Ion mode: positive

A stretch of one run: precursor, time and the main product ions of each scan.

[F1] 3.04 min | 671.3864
```text
• 196.1476 = 5%
• 249.8650 = 6%
• 269.0501 = 6%
• 315.9027 = 5%
• 348.3686 = 6%
• 389.0951 = 6%
• 423.9015 = 5%
• 479.4403 = 6%
• 502.9338 = 5%
• 516.5650 = 6%
• 528.4987 = 6%
• 549.7108 = 8%
• 550.6840 = 7%
• 609.0226 = 5%
• 623.0222 = 5%
• 666.3392 = 7%
• 668.4280 = 6%
• 671.3813 = 100%
```

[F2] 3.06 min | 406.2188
```text
• 86.0619 = 3%
• 150.0640 = 3%
• 174.0318 = 3%
• 181.0523 = 3%
• 181.0822 = 4%
• 201.0832 = 3%
• 208.9221 = 4%
• 239.1469 = 3%
• 257.0440 = 3%
• 261.0964 = 3%
• 274.9277 = 4%
• 277.9487 = 4%
• 339.0953 = 3%
• 359.0713 = 4%
• 362.1543 = 3%
• 375.0060 = 3%
• 403.7121 = 5%
• 406.2153 = 100%
```

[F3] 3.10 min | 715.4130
```text
• 120.9887 = 10%
• 162.1043 = 10%
• 279.1211 = 8%
• 292.8625 = 9%
• 302.1789 = 10%
• 336.9281 = 9%
• 374.9772 = 8%
• 378.0636 = 7%
• 424.8764 = 8%
• 519.1724 = 7%
• 533.0508 = 9%
• 535.8619 = 8%
• 621.7496 = 12%
• 623.0283 = 9%
• 641.7847 = 9%
• 660.0185 = 7%
• 671.0849 = 7%
• 715.4139 = 100%
```

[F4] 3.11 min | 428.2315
```text
• 161.0627 = 10%
• 166.0907 = 17%
• 177.0611 = 10%
• 179.0193 = 9%
• 210.1118 = 10%
• 212.0695 = 8%
• 237.1532 = 9%
• 243.1647 = 7%
• 256.9947 = 9%
• 264.1398 = 9%
• 322.0755 = 11%
• 374.0654 = 8%
• 394.4348 = 9%
• 397.9413 = 9%
• 408.1256 = 10%
• 418.7403 = 10%
• 425.6912 = 8%
• 428.2329 = 100%
```

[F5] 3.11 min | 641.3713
```text
• 250.9221 = 3%
• 285.0022 = 3%
• 298.0224 = 6%
• 315.0894 = 4%
• 322.0494 = 4%
• 323.9069 = 3%
• 340.0847 = 4%
• 432.9815 = 3%
• 442.9748 = 3%
• 446.9758 = 3%
• 451.0959 = 4%
• 469.9316 = 4%
• 473.0197 = 4%
• 503.0503 = 4%
• 521.0796 = 3%
• 571.0707 = 4%
• 638.2659 = 4%
• 641.3666 = 100%
```

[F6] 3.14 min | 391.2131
```text
• 87.0391 = 6%
• 97.0620 = 9%
• 137.9961 = 8%
• 199.2040 = 7%
• 249.0342 = 6%
• 273.9944 = 8%
• 313.9508 = 7%
• 316.0373 = 7%
• 320.7970 = 6%
• 336.0788 = 7%
• 351.0197 = 12%
• 355.0121 = 8%
• 363.0713 = 9%
• 366.6941 = 7%
• 373.1220 = 6%
• 380.1509 = 7%
• 389.1971 = 6%
• 391.2106 = 100%
```

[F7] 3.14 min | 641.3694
```text
• 166.0865 = 7%
• 203.0037 = 7%
• 233.9860 = 10%
• 241.9917 = 9%
• 243.0165 = 7%
• 315.9931 = 8%
• 362.0412 = 8%
• 394.0505 = 7%
• 471.0930 = 9%
• 473.1530 = 7%
• 488.1357 = 10%
• 501.1568 = 9%
• 503.7226 = 9%
• 543.8802 = 8%
• 602.0272 = 10%
• 624.2714 = 8%
• 638.3666 = 7%
• 641.3745 = 100%
```

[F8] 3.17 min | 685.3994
```text
• 197.0449 = 9%
• 460.9995 = 7%
• 478.0003 = 10%
• 482.9792 = 7%
• 511.3573 = 8%
• 519.1602 = 9%
• 527.2074 = 7%
• 532.9852 = 6%
• 552.0370 = 8%
• 561.2158 = 7%
• 585.8914 = 8%
• 588.8828 = 7%
• 621.9760 = 9%
• 622.1555 = 7%
• 623.2228 = 8%
• 626.1320 = 12%
• 682.3453 = 8%
• 685.3919 = 100%
```

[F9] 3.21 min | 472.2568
```text
• 133.0852 = 6%
• 144.0892 = 4%
• 147.1021 = 5%
• 188.1038 = 4%
• 229.0406 = 7%
• 238.9519 = 4%
• 311.9635 = 4%
• 330.9732 = 5%
• 403.2107 = 4%
• 419.9955 = 4%
• 439.2085 = 4%
• 440.9941 = 4%
• 456.9776 = 5%
• 457.0229 = 5%
• 461.2780 = 5%
• 469.2470 = 10%
• 469.7471 = 6%
• 472.2570 = 100%
```

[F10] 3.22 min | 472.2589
```text
• 133.0890 = 8%
• 169.0981 = 8%
• 199.0656 = 9%
• 208.0483 = 9%
• 215.9274 = 8%
• 217.0655 = 11%
• 232.1283 = 9%
• 247.0803 = 9%
• 252.8912 = 9%
• 322.1124 = 9%
• 361.1526 = 8%
• 390.9216 = 9%
• 393.9608 = 8%
• 400.2769 = 8%
• 418.1802 = 10%
• 461.2550 = 10%
• 469.2484 = 27%
• 472.2569 = 100%
```

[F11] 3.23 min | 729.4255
```text
• 274.1033 = 10%
• 298.9279 = 9%
• 379.0335 = 8%
• 402.1853 = 10%
• 434.5082 = 8%
• 435.5326 = 10%
• 437.9383 = 9%
• 449.4244 = 13%
• 455.9674 = 8%
• 495.5506 = 13%
• 505.6810 = 8%
• 519.6204 = 8%
• 521.1117 = 10%
• 584.0173 = 10%
• 622.0311 = 9%
• 626.9692 = 8%
• 683.9886 = 9%
• 729.4315 = 100%
```

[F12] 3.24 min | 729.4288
```text
• 99.0464 = 6%
• 133.0873 = 7%
• 151.0282 = 6%
• 216.0869 = 6%
• 226.0416 = 6%
• 321.0045 = 5%
• 369.1600 = 5%
• 408.9559 = 7%
• 537.9265 = 5%
• 541.9308 = 5%
• 573.1811 = 7%
• 622.0244 = 5%
• 663.7411 = 5%
• 665.0310 = 11%
• 669.0610 = 5%
• 716.9086 = 5%
• 727.4675 = 6%
• 729.4192 = 100%
```

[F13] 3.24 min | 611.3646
```text
• 114.0638 = 8%
• 185.0122 = 6%
• 251.1577 = 7%
• 306.0304 = 7%
• 312.0191 = 6%
• 323.9344 = 6%
• 325.1468 = 7%
• 350.0334 = 6%
• 352.0039 = 7%
• 362.9863 = 7%
• 382.1142 = 6%
• 443.1950 = 7%
• 457.0451 = 6%
• 461.8853 = 7%
• 490.5757 = 10%
• 502.8637 = 8%
• 591.2399 = 6%
• 611.3635 = 100%
```

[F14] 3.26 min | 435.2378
```text
• 127.0426 = 7%
• 147.1155 = 8%
• 149.0159 = 8%
• 249.0769 = 11%
• 265.0856 = 6%
• 277.1317 = 6%
• 298.1593 = 8%
• 322.9975 = 8%
• 357.9607 = 9%
• 368.1896 = 11%
• 410.7185 = 9%
• 419.1129 = 12%
• 424.2539 = 7%
• 426.4876 = 11%
• 427.0983 = 8%
• 432.7297 = 15%
• 433.1908 = 8%
• 435.2392 = 100%
```

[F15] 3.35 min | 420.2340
```text
• 85.0964 = 7%
• 89.0568 = 6%
• 133.0885 = 9%
• 140.9904 = 7%
• 158.9913 = 6%
• 166.0883 = 5%
• 177.1117 = 7%
• 219.0793 = 6%
• 235.1549 = 7%
• 245.0802 = 6%
• 261.0944 = 5%
• 308.1529 = 6%
• 338.9194 = 5%
• 345.1178 = 6%
• 363.2174 = 6%
• 417.7231 = 15%
• 418.2256 = 8%
• 420.2318 = 100%
```

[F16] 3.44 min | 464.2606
```text
• 87.0432 = 9%
• 133.0843 = 11%
• 177.1059 = 9%
• 189.9257 = 7%
• 197.0360 = 7%
• 254.1423 = 6%
• 317.1136 = 7%
• 335.6856 = 6%
• 340.1355 = 8%
• 351.0902 = 8%
• 354.0490 = 7%
• 366.1144 = 7%
• 393.7845 = 7%
• 414.0293 = 7%
• 428.1309 = 6%
• 435.6953 = 8%
• 462.2325 = 11%
• 464.2578 = 100%
```

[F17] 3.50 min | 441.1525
```text
• 103.0720 = 7%
• 133.0629 = 12%
• 133.1025 = 9%
• 185.0913 = 7%
• 189.0524 = 7%
• 203.0244 = 10%
• 217.0798 = 7%
• 251.0876 = 9%
• 292.0755 = 8%
• 302.9122 = 10%
• 334.0831 = 8%
• 338.9187 = 9%
• 352.9086 = 7%
• 392.2072 = 7%
• 394.9575 = 9%
• 405.2222 = 8%
• 439.2204 = 18%
• 441.1475 = 100%
```

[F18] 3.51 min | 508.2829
```text
• 87.0803 = 8%
• 133.0673 = 10%
• 171.1159 = 8%
• 217.1296 = 7%
• 219.9558 = 7%
• 232.0018 = 8%
• 305.1042 = 8%
• 324.2548 = 6%
• 349.0500 = 7%
• 370.1575 = 8%
• 419.9609 = 7%
• 422.3526 = 8%
• 460.4810 = 8%
• 473.1974 = 7%
• 485.0911 = 7%
• 504.0441 = 7%
• 505.0242 = 7%
• 508.2823 = 100%
```

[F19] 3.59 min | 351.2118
```text
• 189.1157 = 6%
• 198.9664 = 7%
• 204.9867 = 8%
• 213.9859 = 10%
• 229.0900 = 8%
• 236.0338 = 7%
• 237.0269 = 8%
• 238.9778 = 7%
• 247.9113 = 9%
• 250.0722 = 9%
• 251.0891 = 7%
• 275.0562 = 9%
• 300.0263 = 13%
• 303.9883 = 11%
• 327.0286 = 7%
• 339.9568 = 7%
• 349.1939 = 11%
• 351.2130 = 100%
```

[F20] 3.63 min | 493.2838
```text
• 89.0586 = 11%
• 94.0752 = 11%
• 142.0927 = 10%
• 166.0882 = 9%
• 191.1259 = 12%
• 209.1215 = 10%
• 221.1188 = 8%
• 254.1440 = 13%
• 274.1687 = 10%
• 317.7054 = 9%
• 331.2136 = 8%
• 379.0117 = 9%
• 414.1452 = 8%
• 442.0317 = 9%
• 461.9967 = 10%
• 490.7696 = 12%
• 491.2282 = 9%
• 493.2820 = 100%
```

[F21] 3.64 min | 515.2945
```text
• 133.0808 = 14%
• 147.0985 = 9%
• 190.1048 = 8%
• 224.1350 = 9%
• 242.0858 = 8%
• 329.9901 = 8%
• 333.9348 = 8%
• 391.1044 = 10%
• 421.7104 = 9%
• 425.1930 = 9%
• 459.9822 = 9%
• 481.2203 = 10%
• 482.2589 = 9%
• 489.1083 = 8%
• 498.2443 = 10%
• 512.2803 = 15%
• 513.2831 = 19%
• 515.2990 = 100%
```

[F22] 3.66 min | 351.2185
```text
• 97.1026 = 11%
• 139.1146 = 9%
• 164.1341 = 8%
• 196.9182 = 7%
• 199.1271 = 8%
• 201.0927 = 8%
• 208.9562 = 7%
• 209.0791 = 8%
• 273.0770 = 8%
• 300.1057 = 6%
• 309.0857 = 9%
• 321.1250 = 7%
• 333.2022 = 8%
• 333.9516 = 7%
• 349.1474 = 7%
• 349.1941 = 14%
• 349.2601 = 9%
• 351.2133 = 100%
```

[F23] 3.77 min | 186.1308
```text
• 75.0201 = 9%
• 77.0055 = 9%
• 93.0337 = 8%
• 102.9702 = 7%
• 109.0628 = 6%
• 117.0766 = 7%
• 119.0294 = 8%
• 145.1030 = 27%
• 151.1157 = 10%
• 153.0529 = 6%
• 160.0411 = 7%
• 161.0003 = 7%
• 162.0054 = 6%
• 163.0159 = 18%
• 163.0694 = 7%
• 163.1142 = 100%
• 165.1138 = 7%
• 181.1222 = 42%
```

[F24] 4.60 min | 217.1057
```text
• 95.0186 = 11%
• 98.9842 = 5%
• 117.9977 = 7%
• 120.0462 = 8%
• 134.9688 = 7%
• 147.0032 = 11%
• 149.0954 = 6%
• 152.8925 = 8%
• 157.0695 = 6%
• 163.0183 = 12%
• 168.9946 = 5%
• 175.0001 = 8%
• 189.1134 = 10%
• 190.9775 = 10%
• 195.0184 = 7%
• 201.0074 = 6%
• 204.1111 = 6%
• 217.1048 = 100%
```

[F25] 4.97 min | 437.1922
```text
• 115.0773 = 11%
• 125.1188 = 8%
• 152.1121 = 8%
• 159.0137 = 9%
• 186.0570 = 8%
• 203.8657 = 9%
• 215.1851 = 12%
• 227.9447 = 8%
• 281.1204 = 10%
• 306.1368 = 8%
• 313.1117 = 10%
• 360.0870 = 11%
• 411.0089 = 11%
• 419.2821 = 9%
• 427.4714 = 10%
• 435.1860 = 8%
• 435.2711 = 26%
• 437.1970 = 100%
```

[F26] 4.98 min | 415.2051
```text
• 119.0850 = 100%
• 135.0790 = 12%
• 165.0377 = 5%
• 174.0348 = 7%
• 183.0139 = 6%
• 185.1252 = 5%
• 191.0167 = 6%
• 269.0266 = 6%
• 303.9521 = 5%
• 325.0094 = 5%
• 335.1213 = 5%
• 356.2346 = 4%
• 358.0715 = 6%
• 383.0203 = 5%
• 385.0052 = 9%
• 406.2011 = 6%
• 413.2791 = 20%
• 415.2048 = 11%
```

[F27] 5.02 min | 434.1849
```text
• 107.0851 = 15%
• 119.0865 = 100%
• 133.0645 = 9%
• 135.0798 = 46%
• 147.0658 = 11%
• 155.0000 = 9%
• 166.0365 = 11%
• 175.0443 = 23%
• 178.0561 = 22%
• 233.0750 = 20%
• 281.1363 = 19%
• 291.0385 = 11%
• 300.1125 = 85%
• 367.1447 = 50%
• 368.1506 = 10%
• 415.2150 = 61%
• 416.2091 = 13%
• 434.1856 = 11%
```

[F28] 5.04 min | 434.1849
```text
• 107.0865 = 15%
• 119.0855 = 98%
• 120.0882 = 22%
• 133.0606 = 9%
• 135.0799 = 24%
• 136.0852 = 9%
• 147.0649 = 12%
• 166.0367 = 7%
• 175.0470 = 12%
• 242.0799 = 8%
• 281.1381 = 21%
• 300.1110 = 100%
• 367.1458 = 65%
• 367.6507 = 22%
• 368.1584 = 7%
• 407.1825 = 7%
• 415.2115 = 41%
• 416.2188 = 19%
```

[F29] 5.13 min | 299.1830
```text
• 79.0562 = 6%
• 107.0888 = 10%
• 128.9912 = 8%
• 140.1348 = 4%
• 179.0469 = 5%
• 181.1556 = 5%
• 183.1684 = 6%
• 191.1837 = 7%
• 272.9363 = 9%
• 276.0484 = 6%
• 281.0379 = 8%
• 281.1911 = 5%
• 283.9453 = 8%
• 285.9504 = 6%
• 297.1685 = 6%
• 299.1842 = 100%
```

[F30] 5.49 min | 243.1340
```text
• 135.0885 = 7%
• 163.0903 = 6%
• 181.1018 = 8%
• 183.1734 = 5%
• 185.0545 = 5%
• 221.0432 = 6%
• 228.9669 = 9%
• 232.0942 = 8%
• 234.0244 = 6%
• 235.9905 = 7%
• 243.1358 = 100%
```

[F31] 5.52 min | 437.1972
```text
• 140.9997 = 12%
• 169.0663 = 10%
• 205.0339 = 11%
• 212.9650 = 10%
• 243.0466 = 11%
• 245.1938 = 8%
• 247.0302 = 9%
• 288.0372 = 8%
• 323.3701 = 15%
• 333.0175 = 9%
• 360.9909 = 13%
• 377.2930 = 10%
• 434.3727 = 8%
• 434.7086 = 8%
• 435.2951 = 11%
• 435.3203 = 12%
• 435.3714 = 17%
• 437.1940 = 100%
```

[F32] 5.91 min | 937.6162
```text
• 111.1155 = 7%
• 350.1699 = 13%
• 419.8286 = 12%
• 446.1571 = 9%
• 460.0127 = 8%
• 465.1102 = 8%
• 466.0404 = 10%
• 512.4255 = 7%
• 520.8743 = 8%
• 571.0510 = 10%
• 573.0893 = 7%
• 581.3105 = 8%
• 640.2507 = 7%
• 703.1205 = 9%
• 747.1043 = 7%
• 755.9875 = 9%
• 933.6505 = 12%
• 937.6123 = 100%
```

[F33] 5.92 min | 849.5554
```text
• 184.0350 = 7%
• 291.0431 = 6%
• 308.2671 = 7%
• 366.2020 = 6%
• 409.0614 = 6%
• 410.0861 = 8%
• 414.0583 = 7%
• 419.1804 = 6%
• 454.0049 = 6%
• 481.4977 = 10%
• 519.1478 = 7%
• 525.7870 = 12%
• 537.0920 = 8%
• 543.4734 = 7%
• 644.4697 = 6%
• 659.0416 = 8%
• 683.1946 = 8%
• 849.5544 = 100%
```

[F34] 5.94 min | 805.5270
```text
• 113.0194 = 9%
• 137.0166 = 6%
• 183.0919 = 7%
• 238.9710 = 6%
• 325.3203 = 8%
• 397.1732 = 5%
• 419.0291 = 6%
• 444.6638 = 8%
• 455.1316 = 9%
• 474.1103 = 9%
• 485.0549 = 8%
• 515.0200 = 7%
• 561.2031 = 6%
• 607.5031 = 7%
• 656.3168 = 8%
• 692.4402 = 10%
• 747.4875 = 8%
• 805.5316 = 100%
```

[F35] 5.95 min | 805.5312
```text
• 187.0083 = 8%
• 216.1117 = 11%
• 302.9983 = 8%
• 309.2087 = 8%
• 324.9613 = 8%
• 414.1892 = 8%
• 431.2165 = 10%
• 436.2549 = 8%
• 475.1443 = 8%
• 502.9979 = 8%
• 543.3877 = 10%
• 649.0707 = 9%
• 721.1251 = 8%
• 761.9898 = 8%
• 772.6926 = 8%
• 802.4670 = 8%
• 802.5833 = 8%
• 805.5283 = 100%
```

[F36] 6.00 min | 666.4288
```text
• 207.0615 = 46%
• 210.1199 = 41%
• 227.0911 = 43%
• 241.0226 = 43%
• 319.1958 = 41%
• 333.9641 = 44%
• 383.1686 = 56%
• 391.0948 = 38%
• 462.9826 = 44%
• 487.1613 = 57%
• 539.1360 = 57%
• 551.5576 = 48%
• 588.0430 = 49%
• 611.8531 = 44%
• 623.0364 = 43%
• 626.0674 = 44%
• 648.8430 = 59%
• 663.4126 = 100%
```

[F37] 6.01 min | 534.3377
```text
• 97.1131 = 9%
• 99.1129 = 8%
• 143.0529 = 8%
• 147.1058 = 9%
• 175.0935 = 11%
• 221.1353 = 15%
• 232.0985 = 8%
• 232.1236 = 9%
• 279.8181 = 9%
• 291.8514 = 8%
• 370.0872 = 7%
• 379.3691 = 14%
• 465.2516 = 7%
• 476.1999 = 12%
• 513.2282 = 8%
• 531.8536 = 10%
• 532.3614 = 7%
• 534.3420 = 100%
```

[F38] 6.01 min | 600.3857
```text
• 85.1027 = 64%
• 133.0820 = 60%
• 177.1101 = 74%
• 196.0407 = 100%
• 204.9501 = 57%
• 221.1288 = 60%
• 271.1680 = 62%
• 281.2377 = 60%
• 306.9360 = 67%
• 370.8889 = 60%
• 414.0403 = 60%
• 521.9660 = 60%
• 527.4439 = 88%
• 542.8100 = 79%
• 543.8702 = 67%
• 577.2529 = 64%
• 597.3739 = 62%
• 598.7053 = 69%
```

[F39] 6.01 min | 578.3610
```text
• 89.0600 = 27%
• 102.0664 = 11%
• 131.0840 = 12%
• 233.0666 = 9%
• 246.1350 = 9%
• 254.1388 = 10%
• 307.0553 = 13%
• 337.0226 = 9%
• 360.1634 = 9%
• 369.0325 = 14%
• 371.0041 = 10%
• 403.0947 = 9%
• 473.0436 = 11%
• 518.0567 = 14%
• 528.1857 = 9%
• 575.8575 = 10%
• 576.2729 = 10%
• 578.3651 = 100%
```

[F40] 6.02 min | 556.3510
```text
• 99.9896 = 9%
• 163.0167 = 10%
• 168.0729 = 9%
• 174.0853 = 8%
• 191.0581 = 9%
• 199.1241 = 10%
• 232.1307 = 10%
• 243.1495 = 8%
• 286.9772 = 9%
• 339.9292 = 10%
• 385.1756 = 8%
• 389.2432 = 13%
• 415.1314 = 12%
• 434.4959 = 9%
• 437.1276 = 8%
• 456.0331 = 12%
• 551.6135 = 9%
• 556.3514 = 100%
```

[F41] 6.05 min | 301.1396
```text
• 91.0558 = 8%
• 128.9515 = 8%
• 139.0127 = 7%
• 170.9309 = 7%
• 189.0188 = 9%
• 194.0563 = 7%
• 200.0573 = 6%
• 205.0872 = 10%
• 222.0903 = 8%
• 226.9038 = 10%
• 235.0164 = 8%
• 242.2622 = 7%
• 281.1791 = 8%
• 282.2829 = 7%
• 285.9327 = 7%
• 299.1629 = 9%
• 299.1856 = 12%
• 301.1369 = 100%
```

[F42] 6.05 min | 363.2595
```text
• 97.0657 = 6%
• 130.9823 = 8%
• 153.0068 = 6%
• 169.1059 = 5%
• 190.9527 = 6%
• 251.1902 = 6%
• 274.9454 = 8%
• 277.8791 = 10%
• 317.1060 = 9%
• 329.0945 = 6%
• 339.1199 = 7%
• 358.3840 = 8%
• 360.6626 = 6%
• 361.1902 = 8%
• 363.2621 = 100%
```

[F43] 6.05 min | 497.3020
```text
• 131.0806 = 8%
• 155.0984 = 16%
• 175.0928 = 8%
• 177.1140 = 8%
• 218.1586 = 9%
• 227.2007 = 29%
• 282.2822 = 22%
• 316.2226 = 10%
• 343.1016 = 10%
• 345.3357 = 8%
• 385.1791 = 8%
• 424.0013 = 9%
• 433.1967 = 18%
• 435.2225 = 8%
• 450.2313 = 9%
• 481.3905 = 11%
• 494.2948 = 9%
• 497.2988 = 100%
```

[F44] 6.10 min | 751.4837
```text
• 227.2108 = 5%
• 283.1643 = 3%
• 449.1915 = 3%
• 451.0277 = 6%
• 451.1396 = 3%
• 477.2080 = 5%
• 502.2473 = 3%
• 531.9817 = 4%
• 593.4226 = 3%
• 630.3795 = 3%
• 635.0406 = 4%
• 644.0042 = 3%
• 731.4276 = 4%
• 748.0822 = 3%
• 748.3502 = 4%
• 749.4686 = 4%
• 749.5092 = 5%
• 751.4858 = 100%
```

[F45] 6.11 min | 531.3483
```text
• 95.0507 = 2%
• 181.0164 = 2%
• 217.1115 = 3%
• 228.9196 = 2%
• 251.0835 = 2%
• 261.1570 = 2%
• 267.1177 = 2%
• 276.1549 = 5%
• 320.0830 = 3%
• 353.1749 = 2%
• 378.3467 = 2%
• 386.9935 = 2%
• 394.1935 = 2%
• 439.2783 = 3%
• 500.0289 = 2%
• 511.2051 = 3%
• 527.0547 = 3%
• 531.3486 = 100%
```

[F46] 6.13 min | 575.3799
```text
• 131.0876 = 3%
• 153.0552 = 3%
• 195.0097 = 3%
• 201.0986 = 3%
• 243.1258 = 3%
• 292.7531 = 4%
• 365.0132 = 3%
• 375.1896 = 4%
• 383.2516 = 4%
• 414.1957 = 4%
• 496.1414 = 3%
• 499.0370 = 3%
• 510.0643 = 3%
• 532.9861 = 3%
• 546.4084 = 3%
• 554.0496 = 4%
• 573.3963 = 4%
• 575.3785 = 100%
```

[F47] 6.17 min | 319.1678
```text
• 99.9775 = 6%
• 143.1072 = 9%
• 185.0485 = 7%
• 204.0121 = 8%
• 236.9149 = 14%
• 271.0339 = 8%
• 272.9543 = 8%
• 280.1607 = 6%
• 294.9582 = 7%
• 296.9877 = 8%
• 297.2025 = 7%
• 300.0281 = 8%
• 305.9805 = 11%
• 317.1663 = 10%
• 319.1661 = 100%
```

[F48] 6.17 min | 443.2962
```text
• 170.9926 = 4%
• 205.1171 = 4%
• 243.1239 = 4%
• 258.9427 = 4%
• 271.2420 = 3%
• 302.0319 = 5%
• 315.9780 = 3%
• 328.2120 = 3%
• 351.2000 = 4%
• 386.1734 = 7%
• 397.1680 = 3%
• 399.0940 = 5%
• 409.2159 = 4%
• 417.9837 = 3%
• 441.2681 = 11%
• 441.3199 = 12%
• 441.7589 = 5%
• 443.3008 = 100%
```

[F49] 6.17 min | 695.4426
```text
• 203.1128 = 11%
• 209.1068 = 9%
• 232.1292 = 14%
• 303.1954 = 10%
• 327.6572 = 15%
• 334.7584 = 11%
• 356.0424 = 10%
• 385.0287 = 11%
• 471.1400 = 10%
• 552.6638 = 13%
• 559.8755 = 12%
• 664.0679 = 19%
• 672.1986 = 12%
• 677.7374 = 19%
• 677.9418 = 10%
• 692.4344 = 17%
• 693.4681 = 57%
• 695.4371 = 100%
```

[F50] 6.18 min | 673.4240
```text
• 151.1083 = 30%
• 177.1126 = 36%
• 199.1212 = 21%
• 217.1621 = 23%
• 218.1056 = 26%
• 233.0558 = 22%
• 244.9506 = 21%
• 279.2043 = 23%
• 281.1561 = 20%
• 316.2971 = 19%
• 343.7632 = 22%
• 529.4597 = 21%
• 567.7219 = 21%
• 629.3930 = 22%
• 657.5385 = 21%
• 662.9222 = 37%
• 670.9581 = 43%
• 673.4152 = 100%
```

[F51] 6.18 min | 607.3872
```text
• 80.0515 = 9%
• 89.0602 = 8%
• 129.0835 = 9%
• 221.1365 = 9%
• 244.1511 = 9%
• 265.1749 = 9%
• 281.1399 = 10%
• 358.1700 = 9%
• 369.2603 = 13%
• 397.2103 = 8%
• 472.5385 = 9%
• 515.7712 = 11%
• 534.1641 = 9%
• 567.7772 = 14%
• 604.3235 = 9%
• 604.3749 = 11%
• 605.4181 = 25%
• 607.3865 = 100%
```

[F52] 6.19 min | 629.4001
```text
• 127.1432 = 11%
• 144.0319 = 9%
• 177.1139 = 18%
• 199.1367 = 17%
• 210.1216 = 10%
• 261.0802 = 13%
• 389.2577 = 8%
• 442.3113 = 8%
• 488.9990 = 12%
• 489.1790 = 8%
• 538.3260 = 9%
• 581.1324 = 9%
• 586.9409 = 11%
• 598.4409 = 9%
• 626.3875 = 14%
• 626.4950 = 9%
• 627.3862 = 13%
• 629.3979 = 100%
```

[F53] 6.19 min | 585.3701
```text
• 89.0575 = 12%
• 102.0693 = 8%
• 132.9616 = 9%
• 133.0844 = 15%
• 177.1134 = 25%
• 187.0269 = 8%
• 210.1149 = 16%
• 244.0625 = 9%
• 265.1576 = 9%
• 267.8007 = 8%
• 340.2216 = 12%
• 380.8880 = 10%
• 458.3097 = 10%
• 506.8073 = 8%
• 507.0130 = 10%
• 517.0780 = 8%
• 582.3633 = 16%
• 585.3752 = 100%
```

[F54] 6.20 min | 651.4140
```text
• 89.0621 = 5%
• 199.1328 = 7%
• 221.1342 = 6%
• 354.2362 = 7%
• 434.1810 = 8%
• 440.2722 = 6%
• 498.9904 = 6%
• 528.3207 = 5%
• 549.3193 = 5%
• 603.5275 = 5%
• 610.8655 = 5%
• 636.5037 = 8%
• 640.3845 = 6%
• 648.0708 = 7%
• 648.3932 = 9%
• 648.9014 = 8%
• 649.4423 = 17%
• 651.4128 = 100%
```

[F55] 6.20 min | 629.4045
```text
• 133.0853 = 20%
• 146.0955 = 6%
• 177.1124 = 10%
• 179.0878 = 8%
• 207.0123 = 5%
• 231.0558 = 7%
• 243.1594 = 6%
• 254.1488 = 8%
• 339.2244 = 8%
• 393.3545 = 8%
• 420.2886 = 6%
• 469.2535 = 9%
• 513.1448 = 6%
• 550.3000 = 5%
• 598.5871 = 7%
• 608.0085 = 7%
• 626.8665 = 12%
• 629.4050 = 100%
```

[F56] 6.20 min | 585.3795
```text
• 183.2103 = 7%
• 199.1242 = 5%
• 211.7926 = 7%
• 243.1508 = 5%
• 303.1239 = 6%
• 366.0499 = 5%
• 374.7817 = 6%
• 382.0055 = 5%
• 445.5258 = 4%
• 504.7589 = 5%
• 511.1612 = 5%
• 529.0452 = 5%
• 558.0175 = 5%
• 560.0822 = 5%
• 571.0452 = 5%
• 579.0217 = 5%
• 582.4077 = 5%
• 585.3748 = 100%
```

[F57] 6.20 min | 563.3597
```text
• 85.1003 = 7%
• 133.0829 = 11%
• 166.0939 = 8%
• 177.1114 = 9%
• 180.9973 = 7%
• 199.1259 = 7%
• 232.1293 = 11%
• 283.1839 = 6%
• 287.1488 = 7%
• 372.2595 = 13%
• 415.2621 = 6%
• 491.3920 = 6%
• 547.3992 = 6%
• 559.9996 = 12%
• 560.3506 = 12%
• 560.8810 = 9%
• 561.3938 = 26%
• 563.3563 = 100%
```

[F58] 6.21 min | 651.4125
```text
• 89.0598 = 14%
• 108.0832 = 6%
• 113.0631 = 4%
• 126.0919 = 4%
• 133.0876 = 5%
• 155.1009 = 6%
• 177.1116 = 5%
• 314.9918 = 5%
• 382.2029 = 4%
• 467.0807 = 4%
• 531.8191 = 5%
• 549.8120 = 4%
• 617.4661 = 4%
• 640.4257 = 6%
• 648.9285 = 10%
• 649.3813 = 6%
• 649.4492 = 16%
• 651.4100 = 100%
```

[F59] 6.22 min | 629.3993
```text
• 85.1013 = 8%
• 89.0560 = 8%
• 133.0860 = 6%
• 144.0779 = 6%
• 166.0941 = 7%
• 177.1115 = 9%
• 221.9848 = 6%
• 236.8905 = 7%
• 277.0974 = 6%
• 318.2093 = 5%
• 347.1384 = 5%
• 393.7529 = 7%
• 433.5143 = 6%
• 441.3413 = 6%
• 613.0492 = 6%
• 614.4605 = 5%
• 627.8990 = 6%
• 629.3972 = 100%
```

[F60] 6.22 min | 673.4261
```text
• 133.0831 = 5%
• 150.0220 = 4%
• 154.0584 = 4%
• 175.0258 = 4%
• 177.1147 = 9%
• 199.1128 = 5%
• 221.1380 = 6%
• 301.2419 = 5%
• 316.2648 = 4%
• 328.6886 = 4%
• 331.2083 = 5%
• 354.2314 = 4%
• 494.2809 = 5%
• 494.5793 = 5%
• 670.3793 = 7%
• 670.9445 = 7%
• 671.4423 = 10%
• 673.4269 = 100%
```

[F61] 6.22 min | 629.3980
```text
• 89.0600 = 15%
• 97.1018 = 3%
• 133.0869 = 5%
• 164.1060 = 3%
• 173.0783 = 3%
• 177.1156 = 9%
• 199.1302 = 9%
• 208.2261 = 3%
• 254.1566 = 4%
• 332.0232 = 3%
• 518.3116 = 3%
• 563.9278 = 4%
• 618.4054 = 3%
• 618.9102 = 3%
• 626.3828 = 10%
• 626.9245 = 12%
• 627.4183 = 10%
• 629.3990 = 100%
```

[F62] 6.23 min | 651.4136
```text
• 89.0600 = 4%
• 133.0840 = 4%
• 155.0969 = 5%
• 199.1212 = 3%
• 276.1964 = 3%
• 322.0662 = 3%
• 441.2639 = 3%
• 446.2179 = 3%
• 486.7707 = 3%
• 560.3420 = 4%
• 570.0916 = 3%
• 580.6637 = 3%
• 581.0113 = 3%
• 640.4142 = 4%
• 640.9142 = 4%
• 648.9317 = 10%
• 649.4396 = 10%
• 651.4095 = 100%
```

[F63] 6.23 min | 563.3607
```text
• 80.0574 = 4%
• 85.0994 = 6%
• 89.0607 = 4%
• 133.0857 = 10%
• 166.0894 = 3%
• 167.0468 = 4%
• 177.1135 = 8%
• 202.1092 = 3%
• 212.1337 = 4%
• 221.1413 = 9%
• 250.1311 = 4%
• 298.1655 = 4%
• 330.1983 = 4%
• 501.0143 = 4%
• 538.2193 = 6%
• 549.9749 = 5%
• 561.4092 = 7%
• 563.3597 = 100%
```

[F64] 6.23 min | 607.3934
```text
• 85.0990 = 3%
• 89.0578 = 6%
• 133.0871 = 8%
• 134.0956 = 3%
• 139.0712 = 3%
• 199.1246 = 7%
• 205.0037 = 4%
• 243.1481 = 4%
• 337.1619 = 3%
• 586.0535 = 4%
• 596.8948 = 8%
• 604.3815 = 9%
• 604.9022 = 4%
• 604.9326 = 5%
• 605.2533 = 3%
• 605.3299 = 4%
• 605.4144 = 10%
• 607.3863 = 100%
```

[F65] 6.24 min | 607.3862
```text
• 107.0768 = 3%
• 133.0859 = 6%
• 145.0100 = 3%
• 159.1098 = 3%
• 177.1172 = 5%
• 183.2170 = 3%
• 199.1232 = 3%
• 221.1383 = 10%
• 243.1640 = 3%
• 254.1449 = 3%
• 262.1226 = 3%
• 495.3001 = 3%
• 553.0934 = 3%
• 576.8399 = 3%
• 583.3300 = 5%
• 604.9030 = 9%
• 605.4089 = 18%
• 607.3856 = 100%
```

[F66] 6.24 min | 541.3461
```text
• 89.0583 = 6%
• 127.1502 = 4%
• 130.0993 = 4%
• 133.0852 = 8%
• 310.9958 = 4%
• 493.6521 = 6%
• 506.5129 = 4%
• 519.9681 = 4%
• 522.7818 = 4%
• 525.8487 = 8%
• 526.9465 = 4%
• 527.2528 = 5%
• 530.3535 = 4%
• 538.3370 = 5%
• 538.8337 = 6%
• 538.8737 = 5%
• 539.3486 = 8%
• 541.3461 = 100%
```

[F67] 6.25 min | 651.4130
```text
• 85.1033 = 6%
• 89.0577 = 5%
• 102.0700 = 3%
• 133.0854 = 3%
• 210.0573 = 3%
• 232.1254 = 3%
• 258.1184 = 3%
• 277.0965 = 4%
• 323.2305 = 4%
• 400.0756 = 4%
• 437.2889 = 3%
• 549.3165 = 3%
• 557.0491 = 3%
• 564.2870 = 3%
• 618.4125 = 5%
• 648.9391 = 6%
• 649.4540 = 4%
• 651.4150 = 100%
```

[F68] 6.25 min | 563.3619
```text
• 85.1029 = 3%
• 89.0569 = 6%
• 133.0834 = 7%
• 177.1116 = 6%
• 178.1204 = 2%
• 199.1286 = 3%
• 221.1381 = 4%
• 254.1369 = 4%
• 265.1699 = 3%
• 406.9172 = 2%
• 461.2690 = 2%
• 507.2834 = 2%
• 508.0938 = 2%
• 552.3610 = 3%
• 560.3536 = 5%
• 560.8745 = 7%
• 561.3530 = 2%
• 563.3580 = 100%
```

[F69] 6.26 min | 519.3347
```text
• 89.0599 = 7%
• 99.1202 = 5%
• 124.0777 = 5%
• 177.1178 = 3%
• 187.8989 = 4%
• 191.0280 = 6%
• 199.1267 = 7%
• 254.1392 = 4%
• 265.1806 = 4%
• 279.2023 = 4%
• 417.2384 = 4%
• 479.5330 = 4%
• 485.4606 = 4%
• 508.8307 = 3%
• 509.8436 = 4%
• 516.3202 = 7%
• 517.3800 = 6%
• 519.3327 = 100%
```

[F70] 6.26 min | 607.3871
```text
• 89.0598 = 6%
• 127.1413 = 5%
• 131.0692 = 5%
• 133.0873 = 5%
• 177.1119 = 11%
• 221.1438 = 5%
• 243.1647 = 4%
• 265.1623 = 5%
• 333.1878 = 6%
• 350.2477 = 3%
• 469.7506 = 3%
• 505.2896 = 6%
• 511.1515 = 3%
• 596.3939 = 4%
• 604.3743 = 10%
• 604.8964 = 10%
• 605.4162 = 14%
• 607.3847 = 100%
```

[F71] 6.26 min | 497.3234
```text
• 85.0917 = 6%
• 89.0662 = 8%
• 133.0847 = 12%
• 134.0899 = 5%
• 155.0962 = 8%
• 177.1105 = 5%
• 186.1158 = 5%
• 188.1058 = 10%
• 199.1228 = 5%
• 265.1749 = 5%
• 297.1488 = 8%
• 371.1800 = 7%
• 434.8860 = 5%
• 435.2044 = 6%
• 494.2990 = 11%
• 494.8245 = 7%
• 495.2943 = 5%
• 497.3212 = 100%
```

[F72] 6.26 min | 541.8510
```text
• 85.1011 = 7%
• 89.0588 = 6%
• 133.0839 = 5%
• 144.0679 = 6%
• 188.1078 = 5%
• 199.1262 = 4%
• 220.9641 = 4%
• 232.1324 = 6%
• 235.0174 = 5%
• 283.2947 = 5%
• 337.0983 = 6%
• 350.0422 = 5%
• 367.2667 = 5%
• 515.2696 = 6%
• 526.3893 = 4%
• 538.8347 = 9%
• 539.3353 = 5%
• 541.8461 = 100%
```

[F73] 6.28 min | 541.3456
```text
• 85.1031 = 3%
• 89.0609 = 5%
• 99.1176 = 4%
• 113.1321 = 6%
• 133.0849 = 10%
• 155.0980 = 3%
• 177.1108 = 6%
• 196.0872 = 3%
• 199.1278 = 4%
• 243.1507 = 7%
• 345.2371 = 5%
• 439.8038 = 3%
• 530.3608 = 3%
• 530.8582 = 7%
• 538.3373 = 6%
• 538.8679 = 10%
• 539.3591 = 8%
• 541.3447 = 100%
```

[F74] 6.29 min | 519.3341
```text
• 89.0583 = 9%
• 90.0656 = 4%
• 97.1041 = 4%
• 133.0823 = 5%
• 155.1006 = 8%
• 188.0978 = 4%
• 199.1246 = 5%
• 210.1137 = 4%
• 221.1435 = 4%
• 271.2428 = 4%
• 323.2763 = 4%
• 388.2708 = 4%
• 428.2519 = 4%
• 491.4179 = 4%
• 516.3235 = 5%
• 516.8344 = 5%
• 517.3472 = 7%
• 519.3329 = 100%
```
